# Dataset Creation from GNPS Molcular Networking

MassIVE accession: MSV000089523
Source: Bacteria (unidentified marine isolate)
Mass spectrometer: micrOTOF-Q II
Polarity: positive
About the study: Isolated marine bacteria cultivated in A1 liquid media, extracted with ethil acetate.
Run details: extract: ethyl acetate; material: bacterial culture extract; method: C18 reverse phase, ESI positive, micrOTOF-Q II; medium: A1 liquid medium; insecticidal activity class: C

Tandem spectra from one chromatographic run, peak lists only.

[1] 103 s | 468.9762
409.921 249
404.924 385
386.907 259
377.005 222
375.970 402
374.994 289
371.982 259
370.975 889
369.991 953
357.032 199
353.975 349
352.970 501
351.976 999
350.965 219
294.956 196
276.001 315
258.992 378
257.984 189

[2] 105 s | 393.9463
392.055 329
390.950 323
388.937 375
377.333 260
370.935 468
368.949 329
365.834 277
364.895 300
361.285 347
334.939 358
327.212 300
295.120 329
294.951 323
292.916 323
280.888 306
280.019 306
276.955 999
133.080 271

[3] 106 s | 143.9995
128.036 381
125.913 110
113.024 127
112.120 152
112.018 999

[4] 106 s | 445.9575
404.966 306
399.105 999
381.082 325
375.140 310
369.978 373
351.975 451
344.971 276
332.964 257
332.020 262
327.999 281
305.120 349
302.957 310
288.942 291
287.104 509
285.106 291
276.056 257
269.092 562
119.934 257

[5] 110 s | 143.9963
114.034 140
113.028 999
112.022 569

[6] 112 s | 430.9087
429.327 999
429.181 193
427.467 82
397.723 111
386.901 146
386.296 164
333.973 210
248.885 158
158.964 193
90.971 216

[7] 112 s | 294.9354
293.266 999
293.151 999

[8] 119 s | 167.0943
150.091 117
139.815 25
139.089 165
129.049 101
124.036 85
122.898 32
122.069 999
121.966 39
114.042 106
110.069 101
109.041 184
108.083 103
107.059 67
102.088 119
96.039 351
95.029 90
94.059 25
83.990 92

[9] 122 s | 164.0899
149.071 610
146.078 318
145.076 246
131.054 236
123.098 302
122.054 604
121.050 676
120.057 292
119.052 271
118.043 256
117.057 271
107.042 420
106.050 481
105.042 656
102.041 266
100.071 999
95.042 456
94.045 481

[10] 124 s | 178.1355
178.136 999
135.091 279
134.072 127
133.068 172
132.069 156
122.078 264
121.073 750
120.068 170
119.055 107
117.050 127
109.070 341
108.079 473
107.071 221
106.062 358
105.041 186
104.050 163
97.073 165
93.050 121

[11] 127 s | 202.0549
143.067 24
131.060 20
130.065 153
129.046 23
124.073 96
123.912 25
123.078 999
120.040 28
119.047 41
117.055 35
115.050 33
108.050 67
107.049 31
105.065 24
104.048 39
103.049 119
102.088 50
100.066 24

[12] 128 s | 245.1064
181.095 129
132.069 21
126.068 84
125.071 308
122.077 34
113.041 44
110.065 76
108.070 44
107.044 35
106.082 21
105.065 30
102.083 75
98.055 123
97.043 112
96.040 999
91.048 26

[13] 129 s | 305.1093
305.105 999
303.163 104
289.115 72
286.078 69
278.110 185
277.108 540
260.077 69
123.057 126
122.053 330
117.057 75
113.023 87
112.033 81
111.037 80
110.058 149
108.040 184
99.086 72
97.071 81
94.059 120

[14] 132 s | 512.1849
365.108 29
322.135 29
304.085 25
296.121 30
270.146 28
269.102 130
268.105 999
267.078 381
266.102 40
259.048 24
152.058 39
137.060 63
136.059 502
123.077 51
119.031 26
110.063 55
108.061 26
94.034 42

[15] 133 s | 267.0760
265.111 42
145.077 42
137.895 44
136.058 999
123.079 146
122.092 43
120.048 52
119.049 108
117.051 52
111.078 62
110.052 60
109.046 59
108.041 176
106.063 40
101.052 49
96.043 67
94.031 77
93.060 38

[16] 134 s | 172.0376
141.958 148
134.053 243
123.074 660
116.100 235
109.063 660
108.996 200
108.036 652
106.045 417
96.037 999
94.025 356
93.094 235

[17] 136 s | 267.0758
158.056 74
152.114 78
146.084 65
142.063 80
137.046 155
136.059 999
126.088 66
126.042 54
122.067 48
121.008 45
119.028 251
115.044 66
108.038 74
107.060 51
105.064 123
102.075 75
100.070 56
95.056 56

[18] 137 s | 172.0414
146.061 369
134.056 528
129.067 268
127.039 384
123.073 550
113.077 384
112.030 290
109.044 253
106.059 442
102.891 101
100.070 326
96.042 999

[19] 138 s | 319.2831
317.116 387
299.122 218
293.017 226
289.102 290
285.077 419
282.135 242
273.111 218
271.101 314
262.109 403
256.133 266
151.065 387
136.055 346
134.055 459
126.052 999
123.078 660
114.076 435
108.054 354
105.034 604

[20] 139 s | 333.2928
331.168 307
317.057 307
313.946 250
312.000 327
304.996 500
299.077 375
292.958 125
172.054 528
137.036 394
133.954 86
130.995 336
124.078 413
123.084 999
122.054 384
115.038 125
108.035 451
107.085 403
93.042 394

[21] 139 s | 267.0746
209.140 142
154.116 128
153.078 71
142.058 77
139.083 74
137.050 85
136.061 999
126.046 137
124.078 88
119.036 629
115.047 151
110.033 250
109.048 154
107.044 125
104.048 85
99.010 131
96.045 122
91.056 108

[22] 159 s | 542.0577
430.055 346
411.008 413
409.019 596
369.866 442
353.081 403
349.937 403
333.006 413
319.020 384
316.009 365
295.987 624
285.099 519
283.069 999
281.106 375
273.011 557
268.089 413
261.093 336
136.062 547
108.054 423

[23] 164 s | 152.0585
136.077 844
126.048 232
120.942 190
120.040 232
119.067 317
110.031 359
109.976 141
108.079 999
107.067 281
106.067 640
95.049 225
94.062 324
93.054 317

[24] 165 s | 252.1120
236.087 38
137.048 157
136.058 999
134.051 40
122.061 32
120.039 36
119.031 852
118.053 35
117.053 85
114.054 25
112.027 46
111.060 30
110.053 197
103.057 39
99.037 31
95.068 40
94.039 153
92.025 29

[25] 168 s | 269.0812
267.148 94
153.055 77
152.050 104
147.049 77
138.042 115
137.049 846
136.059 999
134.055 67
122.058 71
121.030 87
120.037 143
119.927 79
119.031 996
111.053 125
110.031 873
109.049 79
103.047 79
94.037 292

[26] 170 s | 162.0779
162.074 53
143.048 42
135.062 85
132.049 53
120.040 50
115.026 42
114.038 74
108.999 60
108.024 28
105.064 614
104.042 114
103.055 55
100.073 999
99.038 72
95.068 67
91.021 53
87.900 55
82.896 42

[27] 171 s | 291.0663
289.242 919
289.044 555
277.129 507
275.084 444
272.152 491
251.006 444
228.224 682
204.964 539
134.061 539
130.064 999
125.067 428
122.047 396
118.079 555
115.962 666
110.079 365
105.062 840
101.088 936
93.056 666

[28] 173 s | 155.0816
155.079 354
138.077 283
136.073 999
122.059 725
121.042 345
111.047 265
110.071 292
108.077 769
99.085 513
98.056 354
94.053 380
93.057 300
92.975 124
91.032 221

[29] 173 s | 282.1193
280.175 255
270.331 228
262.066 195
153.037 396
152.057 722
150.083 863
133.045 999
128.041 195
124.076 521
123.094 250
119.054 407
110.058 451
109.045 472
108.050 223
102.092 271
94.995 206
94.040 244
92.043 179

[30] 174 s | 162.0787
135.089 99
122.089 94
121.051 79
120.046 112
119.033 122
108.043 238
107.035 109
106.062 101
105.065 999
104.985 61
103.044 172
100.074 601
99.061 96
94.030 63
93.048 99
91.036 43
88.996 107
86.051 96

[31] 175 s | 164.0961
164.096 61
150.077 61
149.066 61
136.011 66
135.066 53
129.039 47
121.051 109
120.038 137
119.036 34
118.060 39
108.038 50
107.037 89
105.069 307
101.073 128
100.074 999
94.032 104
93.029 38
92.043 40

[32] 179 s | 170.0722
137.074 67
129.056 70
127.035 79
123.078 999
122.072 121
108.052 63
107.044 94
106.068 67
104.051 162
102.044 88
87.086 36
86.053 150
85.985 25

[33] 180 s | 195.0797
136.089 914
131.959 510
127.083 298
125.059 489
120.047 457
119.062 404
118.063 414
117.017 170
111.074 478
110.056 999
108.048 266
107.038 882
106.050 138
105.051 414
100.070 478
98.062 223
97.012 361
94.048 404

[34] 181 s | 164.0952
164.095 800
149.066 240
137.077 118
122.056 422
121.048 999
120.042 971
119.032 411
108.043 851
107.039 221
105.068 356
103.051 135
101.073 250
100.074 915
96.054 191
95.045 132
94.038 582
93.034 275
92.013 147

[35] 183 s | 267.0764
208.069 300
159.987 136
147.069 228
136.067 186
134.097 121
132.109 36
124.069 999
120.030 214
119.054 207
112.074 178
109.048 264
107.059 328
103.044 293

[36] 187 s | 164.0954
164.092 876
152.037 61
150.075 50
149.072 50
148.058 84
123.064 263
122.054 347
121.048 999
120.041 533
119.035 264
109.053 65
108.042 278
107.034 160
105.062 168
100.074 415
96.051 67
94.036 327
93.027 132

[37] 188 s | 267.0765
267.079 999
265.114 123
250.087 109
249.144 165
150.083 127
136.062 270
134.049 150
124.116 67
122.075 161
118.936 56
110.031 187
105.031 150
98.974 153
95.055 127
94.034 210

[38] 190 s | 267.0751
264.795 272
263.753 327
181.041 127
136.071 636
135.945 327
135.089 599
128.053 599
123.940 345
123.065 781
122.070 835
121.046 490
115.071 744
111.039 672
100.073 999
96.111 145
95.014 109
94.961 236
90.899 890

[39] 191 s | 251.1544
249.126 38
223.164 20
146.089 23
136.064 35
133.060 25
123.079 23
122.093 22
121.045 27
111.071 79
110.071 999
109.045 34
107.058 28
104.101 21
95.055 60
93.042 218
91.056 22

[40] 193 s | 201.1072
159.087 50
157.069 60
143.074 72
137.070 55
131.071 89
130.063 999
124.076 43
119.067 39
117.055 148
116.048 43
115.048 164
111.037 61
108.066 45
104.047 54
103.051 156
95.053 44
94.049 37
93.046 50

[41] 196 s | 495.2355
454.078 35
452.074 85
344.085 39
317.020 74
279.001 31
267.076 46
254.104 41
253.053 34
252.153 33
251.151 291
160.132 33
141.058 35
124.071 36
121.040 54
111.072 135
110.072 999
100.991 39
95.053 37

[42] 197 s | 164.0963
164.092 852
162.073 79
149.066 120
123.059 105
122.054 258
121.049 999
120.043 670
119.031 183
110.070 82
109.042 71
108.042 237
107.032 204
106.036 94
105.061 234
96.052 126
94.035 290
93.030 247
92.016 157

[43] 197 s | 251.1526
251.156 212
249.138 43
166.065 37
138.061 22
136.059 46
125.060 26
119.057 25
112.070 30
111.069 99
110.069 999
108.051 54
107.052 32
105.061 38
96.038 25
95.053 90
94.046 39
93.039 197
83.047 29

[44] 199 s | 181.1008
152.104 336
137.077 375
126.057 519
125.065 864
122.006 355
121.069 413
118.930 432
118.037 365
117.036 327
114.049 375
112.022 365
110.052 480
109.076 999
108.076 432
106.064 490
105.054 471
97.967 423
95.967 471

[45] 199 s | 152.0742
135.116 98
135.061 85
125.013 98
111.062 127
110.057 999
109.917 21
109.069 164
108.043 225
106.070 119

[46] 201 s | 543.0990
543.105 999
455.106 220
452.092 362
444.089 193
436.069 240
431.114 193
414.133 220
340.043 224
317.029 810
315.092 205
302.109 366
300.106 299
298.131 350
297.106 201
282.124 260
279.012 197
267.078 295
152.056 346

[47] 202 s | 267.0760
265.132 592
221.089 431
208.058 232
149.110 383
144.071 424
128.056 216
124.084 296
122.051 999
119.045 304
114.092 320
111.073 320
109.093 208
109.048 336
106.085 336
96.048 232
95.070 296
94.027 424
84.949 368

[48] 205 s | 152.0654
136.074 96
123.086 234
119.024 531
110.070 999
109.058 457
96.061 436
94.068 351
93.034 74
92.041 446

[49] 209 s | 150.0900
117.059 520
110.074 833
109.058 552
106.070 999
105.060 437
102.940 73

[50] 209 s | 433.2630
433.258 999
405.156 129
403.105 91
369.056 147
360.882 112
358.062 101
314.050 101
311.021 114
307.133 112
267.067 96
245.095 129
154.092 112
112.129 96
110.056 91
108.045 99
107.092 119
106.918 122
100.076 122

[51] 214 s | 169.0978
152.049 317
151.032 296
150.086 365
149.100 145
137.055 241
135.063 538
124.065 331
123.077 310
122.057 358
121.103 317
118.054 303
113.125 331
110.059 255
109.037 227
107.063 799
106.069 999
98.060 510
96.075 744

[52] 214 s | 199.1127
153.100 101
142.067 75
135.087 72
130.063 999
128.055 119
125.064 194
121.075 171
120.063 150
118.054 110
117.057 165
115.052 336
109.072 117
108.062 242
105.030 71
103.052 231
102.046 93
97.071 162
96.038 136

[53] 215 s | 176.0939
149.073 452
134.066 654
133.078 464
132.057 820
130.059 880
122.068 523
121.071 738
120.069 595
119.050 999
117.049 583
110.057 511
106.025 476
105.051 452
103.054 500
102.069 511
93.037 725
92.039 951
86.002 630

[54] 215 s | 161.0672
144.847 166
136.040 266
131.059 375
130.060 558
120.037 316
119.059 341
107.053 358
106.054 350
105.066 999
104.043 658
91.025 291

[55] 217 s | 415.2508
415.254 999
396.201 60
350.174 54
315.138 71
283.261 51
283.121 54
282.136 50
257.094 59
154.024 66
153.098 53
129.106 54
118.083 50
114.090 58
110.074 63
108.059 58
107.060 49
96.047 55
91.048 60

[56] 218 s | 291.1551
291.152 697
289.119 708
274.134 437
273.126 458
253.103 364
146.091 406
134.071 479
121.068 354
120.051 437
118.089 603
117.053 364
114.042 562
110.040 354
107.060 999
106.059 541
104.041 312
100.071 406
96.067 530

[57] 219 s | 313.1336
313.133 999
296.135 313
295.121 148
294.122 117
293.154 145
283.030 120
280.234 140
276.089 131
168.075 137
157.980 151
137.128 117
126.084 120
125.074 148
124.080 148
118.050 131
107.049 128
106.068 137
95.081 105

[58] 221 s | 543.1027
543.095 999
541.114 84
480.107 73
479.097 145
443.047 59
425.064 63
424.050 62
340.042 172
318.026 160
317.026 344
302.119 68
301.107 100
299.112 114
299.020 193
298.097 100
281.091 57
267.098 65
253.014 71

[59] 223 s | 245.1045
182.102 28
181.098 347
153.094 39
127.050 62
126.073 74
125.068 999
98.056 123

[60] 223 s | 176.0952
176.092 798
158.120 177
150.060 165
149.072 260
144.062 213
135.073 225
134.064 591
133.070 301
128.022 260
118.059 461
117.055 219
108.040 698
107.071 225
105.065 378
104.046 290
103.051 189
98.052 230
91.028 999

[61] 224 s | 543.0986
543.101 999
541.105 45
525.082 103
479.101 181
425.050 103
341.031 50
340.045 155
322.023 45
318.021 46
317.023 422
303.144 68
302.096 61
300.082 60
299.013 246
298.110 63
296.119 74
267.072 109
253.018 43

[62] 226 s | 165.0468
148.069 232
134.081 155
133.044 144
131.076 453
122.990 62
121.049 124
120.045 417
110.058 247
108.052 247
107.050 350
106.066 139
105.053 463
104.046 319
103.047 778
98.051 247
95.058 999
94.050 252
93.032 221

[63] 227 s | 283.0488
281.097 999
267.057 153
266.099 71
265.051 189
256.128 107
146.059 229
140.068 178
139.973 127
133.087 189
130.073 250
126.052 418
124.075 229
123.078 229
122.052 117
109.097 168
106.058 168
101.027 265
97.038 194

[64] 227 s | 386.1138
384.223 175
366.186 175
347.033 182
345.003 233
341.030 240
340.037 409
319.037 161
317.016 999
315.080 203
311.124 134
300.017 134
297.127 148
266.152 141
163.077 148
142.086 141
129.047 165
126.040 134
123.073 134

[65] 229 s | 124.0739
96.060 999
94.084 804
57.450 658

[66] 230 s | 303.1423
303.145 999
286.111 52
284.123 64
283.755 49
275.127 68
262.980 48
233.986 55
162.076 57
139.097 70
137.083 52
127.041 68
124.068 52
122.067 115
120.049 57
109.048 60
108.063 48
107.054 49
94.059 46

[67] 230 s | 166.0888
146.061 172
141.987 161
138.071 158
131.082 226
124.036 125
122.068 154
120.063 172
117.052 129
107.072 200
106.062 165
105.066 999
104.055 150
103.053 412
96.076 172
95.062 240
94.045 132
93.033 168
91.048 122

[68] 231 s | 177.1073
159.062 42
147.057 70
132.077 65
131.059 86
130.061 150
122.073 43
121.094 91
109.059 50
107.068 94
105.065 129
104.049 84
103.051 136
101.078 42
100.073 999
95.051 41
94.051 46
93.058 137
91.050 63

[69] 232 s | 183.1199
181.108 460
165.038 437
154.101 304
137.061 429
136.071 351
135.094 390
134.094 437
127.045 320
125.066 281
123.081 328
122.076 375
121.055 453
111.075 351
110.061 671
105.049 265
100.070 999
97.964 320
97.002 328

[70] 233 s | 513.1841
346.033 24
271.087 24
270.108 30
269.088 416
268.084 101
267.076 999
266.150 22
137.044 21

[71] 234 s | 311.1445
294.151 217
293.159 999
292.126 53
287.039 66
280.097 49
273.097 52
248.106 76
147.037 49
136.058 60
124.067 85
123.075 255
122.069 82
113.037 83
111.040 49
110.051 54
108.081 44
107.050 384
105.052 51

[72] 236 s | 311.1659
311.165 845
309.151 86
295.169 103
294.150 210
293.155 999
292.105 95
291.116 114
136.070 81
130.058 141
124.077 95
123.078 454
121.075 78
119.054 103
111.046 83
108.051 111
107.051 147
101.053 103
94.055 77

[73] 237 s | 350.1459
348.175 550
333.309 500
333.174 692
331.123 922
329.120 999
314.160 436
311.060 550
306.147 461
306.050 525
269.019 717
268.869 474
151.116 436
137.057 512
129.098 627
120.061 550
108.037 410
106.061 397
98.990 717

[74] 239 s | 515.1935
499.175 36
410.047 26
383.066 24
368.149 27
349.029 28
347.248 25
290.114 27
285.111 26
275.157 29
273.130 24
271.105 73
270.089 152
269.089 999
268.066 34
267.074 351
257.221 25
246.126 33
136.066 46
